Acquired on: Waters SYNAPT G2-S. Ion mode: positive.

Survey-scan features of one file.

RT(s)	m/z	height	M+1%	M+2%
454	321.2052	6.9e3	27	-
454	361.1973	6.4e3	22	-
454	115.9640	4.4e3	-	-
454	285.1840	4.1e3	-	-
454	429.1589	3.2e3	-	-
454	393.1340	2.9e3	-	-
456	388.1322	2.8e3	-	-
460	98.9614	3.1e3	-	-
462	261.1090	3.9e4	15	-
462	139.9878	1.0e4	-	-
462	116.9720	6.9e3	-	-
462	241.8832	3.0e3	22	22
464	315.1945	7.2e3	-	-
464	373.1971	4.9e3	-	-
464	227.1251	3.0e3	-	-
466	351.2138	1.0e4	-	-
466	293.2100	7.9e3	-	-
466	311.2204	5.3e3	-	-
471	759.3741	5.2e5	-	-
471	335.2967	1.3e5	-	-
471	812.2855	2.9e4	-	-
471	397.1950	2.2e4	23	-
471	722.3052	1.3e4	-	-
471	712.4048	1.1e4	-	-
471	430.1652	9.4e3	29	-
471	388.1329	7.5e3	-	-
471	237.1629	5.4e3	-	-
471	387.1431	4.2e3	-	-
471	415.1461	4.2e3	-	-
471	793.3830	3.9e3	-	-
471	380.1883	3.5e3	-	-
471	832.2872	2.8e3	-	-
473	317.2103	9.1e6	20	2
473	335.2208	4.7e6	20	3
473	375.2130	4.2e6	20	2
473	299.1998	2.9e6	19	2
473	722.3448	7.6e5	44	11
473	391.1866	6.9e5	19	8
473	281.1891	5.4e5	19	2
473	271.2049	4.6e5	18	-
473	289.2154	4.6e5	18	-
473	761.3748	3.6e5	36	38
473	743.4013	3.6e5	41	10
473	185.0957	2.5e5	12	-
473	693.3916	1.8e5	40	-
473	203.1062	1.6e5	12	-
473	215.1425	1.5e5	16	-
473	802.3299	1.4e5	43	11
473	253.1945	1.4e5	18	-
473	201.1269	1.3e5	14	-
473	233.1531	1.0e5	16	-
473	359.2393	9.4e4	19	3
473	818.3032	8.8e4	46	19
473	741.3619	8.5e4	-	-
473	219.1375	7.9e4	14	4
473	257.1893	7.7e4	19	-
473	389.1397	6.7e4	27	-
473	183.1165	6.7e4	15	-
473	740.3558	5.7e4	-	-
473	275.1997	5.4e4	19	-
473	353.2311	5.4e4	22	-
473	758.3774	4.8e4	-	-
473	157.1009	4.8e4	13	-
473	173.1321	4.4e4	13	-
473	175.1114	4.1e4	13	-
473	263.1788	4.0e4	20	-
473	187.1477	3.9e4	14	-
473	209.1532	3.8e4	14	18
473	720.3493	3.7e4	45	-
473	239.1788	3.6e4	19	-
473	273.2188	3.5e4	17	-
473	167.0853	3.4e4	22	-
473	173.0958	3.2e4	18	-
473	141.0696	3.2e4	-	-
473	155.0853	3.1e4	16	-
473	727.4236	3.1e4	55	36
473	291.2290	2.9e4	16	-
473	128.0620	2.8e4	-	-
473	307.2258	2.8e4	22	-
473	773.3762	2.7e4	43	-
473	129.0694	2.6e4	15	-
473	229.1946	2.6e4	20	-
473	197.1319	2.5e4	18	-
473	191.1427	2.4e4	-	-
473	131.0853	2.3e4	-	-
473	159.0801	2.3e4	-	-
473	169.1007	2.3e4	-	-
473	754.3714	2.2e4	56	22
473	197.0956	2.1e4	16	-
473	145.0646	2.1e4	-	-
473	229.1218	2.1e4	21	-
473	203.1424	2.1e4	15	-
473	814.2880	2.1e4	54	68
473	205.1583	2.0e4	17	-
473	159.1164	2.0e4	-	-
473	145.1008	1.9e4	-	-
473	255.2095	1.9e4	20	-
473	143.0851	1.8e4	-	-
473	152.0617	1.8e4	-	-
473	225.1267	1.8e4	-	-
